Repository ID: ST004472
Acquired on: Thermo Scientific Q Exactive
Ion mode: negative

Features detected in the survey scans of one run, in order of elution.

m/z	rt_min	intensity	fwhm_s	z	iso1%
159.023	14.19	1.4e5	17	-	-
158.993	14.19	1.0e5	7	-	-
231.060	14.19	8.0e4	7	-	-
359.125	14.19	6.6e4	11	-	-
203.028	14.19	5.9e4	6	-	-
204.904	14.19	4.4e4	19	-	-
150.889	14.19	4.3e4	16	-	-
221.030	14.19	4.2e4	6	-	-
161.045	14.21	3.2e5	9	-	-
286.177	14.21	3.0e5	11	1	16
290.119	14.21	2.3e5	7	-	-
304.134	14.21	2.2e5	7	-	-
125.024	14.21	7.0e4	7	-	-
200.893	14.21	4.8e4	11	-	-
220.887	14.21	4.7e4	10	-	-
407.089	14.23	1.0e5	18	-	-
96.976	14.26	2.6e5	48	-	-
261.049	14.26	1.6e5	13	-	-
247.033	14.26	1.5e5	11	-	-
219.002	14.26	1.2e5	34	-	-
275.065	14.26	4.8e4	14	-	-
337.054	14.26	4.2e4	9	-	-
156.966	14.26	4.2e4	17	-	-
198.897	14.28	1.6e5	17	-	-
280.043	14.28	9.9e4	23	-	-
116.888	14.28	5.8e4	9	-	-
104.002	14.28	5.8e4	6	-	-
277.033	14.28	4.6e4	7	-	-
118.010	14.28	4.2e4	14	-	-
472.207	14.30	1.2e5	13	-	-
239.968	14.30	5.4e4	20	-	-
115.939	14.30	4.1e4	91	-	-
229.093	14.33	1.2e5	11	-	-
95.986	14.33	5.2e4	31	-	-
236.861	14.35	4.1e5	28	-	-
511.146	14.35	3.1e5	11	-	-
451.126	14.35	3.1e5	11	-	-
296.882	14.35	2.5e5	17	-	-
334.838	14.35	2.3e5	23	-	-
458.191	14.35	1.9e5	13	-	-
174.934	14.35	1.9e5	20	-	-
159.939	14.35	1.7e5	13	-	-
412.167	14.35	1.6e5	11	-	-
238.994	14.35	1.6e5	21	-	-
352.146	14.35	1.6e5	11	-	-
609.124	14.35	1.3e5	8	-	-
172.001	14.35	1.1e5	14	-	-
116.978	14.35	9.4e4	18	-	-
134.943	14.35	9.1e4	18	-	-
448.846	14.35	8.2e4	13	-	-
396.857	14.35	7.9e4	13	-	-
508.886	14.35	7.3e4	6	-	-
336.817	14.35	6.9e4	26	-	-
139.975	14.35	6.8e4	18	-	-
335.139	14.35	6.5e4	10	-	-
298.880	14.35	6.2e4	16	-	-
510.143	14.35	6.1e4	10	-	-
450.122	14.35	5.9e4	8	-	-
314.980	14.35	5.9e4	21	-	-
549.102	14.35	5.7e4	8	-	-
648.854	14.35	5.6e4	10	-	-
396.838	14.35	5.1e4	23	-	-
299.002	14.35	5.0e4	20	-	-
337.945	14.35	4.9e4	13	-	-
494.815	14.35	4.9e4	16	-	-
214.905	14.35	4.2e4	24	-	-
195.051	14.35	4.1e4	23	-	-
688.790	14.35	4.0e4	10	-	-
216.028	14.37	3.9e5	18	-	-
256.947	14.37	3.3e5	14	-	-
132.946	14.37	3.2e5	17	-	-
350.869	14.37	2.9e5	13	-	-
490.856	14.37	2.8e5	10	-	-
452.901	14.37	2.5e5	10	-	-
354.924	14.37	2.1e5	11	-	-
394.859	14.37	2.0e5	14	-	-
506.888	14.37	1.5e5	10	-	-
550.877	14.37	1.4e5	10	-	-
492.836	14.37	1.2e5	13	-	-
160.968	14.37	1.2e5	18	-	-
588.833	14.37	1.2e5	10	-	-
492.854	14.37	1.2e5	10	-	-
388.911	14.37	8.2e4	13	-	-
214.955	14.37	7.6e4	13	-	-
143.970	14.37	7.6e4	17	-	-
328.890	14.37	7.5e4	13	-	-
434.794	14.37	7.4e4	27	-	-
454.899	14.37	7.1e4	10	-	-
590.813	14.37	6.9e4	13	-	-
130.060	14.37	6.0e4	106	-	-
454.880	14.37	5.9e4	11	-	-
530.791	14.37	5.8e4	13	-	-
356.903	14.37	5.2e4	13	-	-
106.041	14.37	5.0e4	47	-	-
97.977	14.37	4.8e4	16	-	-
299.989	14.37	4.8e4	14	-	-
494.834	14.37	4.5e4	10	-	-
590.831	14.37	4.3e4	10	-	-
143.071	14.40	1.3e5	146	-	-
290.934	14.40	1.1e5	17	-	-
238.859	14.40	9.6e4	27	-	-
336.971	14.40	7.8e4	16	-	-
548.898	14.40	7.5e4	8	-	-
686.811	14.40	6.7e4	8	-	-
172.985	14.40	5.1e4	11	-	-
160.001	14.40	4.6e4	30	-	-
294.000	14.40	4.1e4	23	-	-
552.875	14.40	4.0e4	6	-	-
374.949	14.42	1.8e5	16	-	-
432.815	14.42	1.0e5	14	-	-
352.867	14.42	7.1e4	13	-	-
230.913	14.42	6.8e4	18	-	-
317.999	14.42	4.4e4	16	-	-
171.957	14.42	4.4e4	18	-	-
255.097	14.42	4.1e4	13	-	-
192.957	14.45	2.9e5	24	-	-
77.015	14.45	1.3e5	6	-	-
120.012	14.45	8.0e4	37	-	-
203.991	14.45	7.6e4	34	-	-
336.836	14.45	6.3e4	23	-	-
159.998	14.45	5.8e4	17	-	-
258.945	14.45	5.7e4	16	-	-
139.994	14.45	4.7e4	18	-	-
159.965	14.47	9.8e4	31	-	-
196.926	14.47	5.1e4	20	-	-
216.994	14.49	7.5e4	26	-	-
159.053	14.52	7.9e4	18	-	-
150.002	14.52	6.8e4	145	-	-
241.012	14.54	1.8e5	31	-	-
112.985	14.54	1.1e5	139	-	-
130.060	14.54	6.3e4	31	-	-
160.949	14.56	2.8e5	33	-	-
106.041	14.56	6.0e4	27	-	-
121.014	14.56	4.1e4	7	-	-
116.959	14.59	1.6e5	33	-	-
240.020	14.59	1.3e5	34	-	-
204.986	14.61	1.9e5	34	-	-
95.980	14.68	9.5e4	37	-	-
157.005	14.68	5.7e4	16	-	-
145.098	14.68	4.2e4	105	-	-
76.970	14.71	1.7e5	26	-	-
96.977	14.71	7.2e4	47	-	-
161.944	14.71	7.0e4	19	-	-
117.955	14.71	4.5e4	31	-	-
162.939	14.73	2.1e5	17	-	-
318.864	14.73	5.8e4	7	-	-
155.065	14.73	5.7e4	16	-	-
136.891	14.76	2.0e5	19	-	-
156.001	14.76	1.6e5	88	-	-
278.929	14.76	1.3e5	7	-	-
236.918	14.76	9.9e4	7	-	-
220.887	14.76	9.6e4	9	-	-
96.969	14.76	8.6e4	27	-	-
189.013	14.78	1.3e5	11	-	-
188.905	14.78	7.6e4	20	-	-
135.895	14.78	6.7e4	17	-	-
204.913	14.78	6.2e4	7	-	-
294.960	14.78	5.2e4	9	-	-
318.921	14.78	4.1e4	6	-	-
196.983	14.80	2.4e5	10	-	-
116.972	14.80	2.3e5	4	-	-
220.944	14.80	1.9e5	7	-	-
144.975	14.80	1.2e5	7	-	-
286.916	14.80	8.8e4	6	-	-
270.003	14.80	6.0e4	17	-	-
229.009	14.80	5.6e4	141	-	-
360.932	14.80	5.5e4	6	-	-
176.983	14.83	4.1e5	14	-	-
100.985	14.83	1.7e5	7	-	-
313.171	14.83	1.7e5	14	-	-
302.947	14.83	1.1e5	8	-	-
162.960	14.83	9.2e4	10	-	-
159.939	14.83	9.1e4	6	-	-
368.919	14.83	5.9e4	6	-	-
336.971	14.83	5.3e4	10	-	-
236.952	14.85	4.5e5	6	-	-
154.947	14.85	4.3e5	6	-	-
344.958	14.85	3.7e5	8	-	-
101.981	14.85	2.9e5	4	-	-
232.979	14.85	1.6e5	6	-	-
270.942	14.85	1.5e5	8	-	-
235.953	14.85	1.1e5	6	-	-
300.991	14.85	8.8e4	6	-	-
384.950	14.85	8.0e4	10	-	-
310.935	14.85	7.6e4	7	-	-
248.072	14.85	7.0e4	13	-	-
283.028	14.85	6.7e4	13	-	-
381.009	14.85	5.9e4	8	-	-
392.937	14.85	5.6e4	4	-	-
161.035	14.85	5.5e4	7	-	-
442.935	14.85	4.9e4	7	-	-
137.035	14.85	4.4e4	110	-	-
174.954	14.85	4.4e4	10	-	-
139.023	14.85	4.1e4	24	-	-
224.165	14.87	4.1e5	8	1	11
426.961	14.87	3.0e5	10	-	-
178.983	14.87	9.5e4	8	-	-
82.003	14.87	7.5e4	8	-	-
548.956	14.87	7.1e4	6	-	-
257.015	14.87	6.5e4	7	-	-
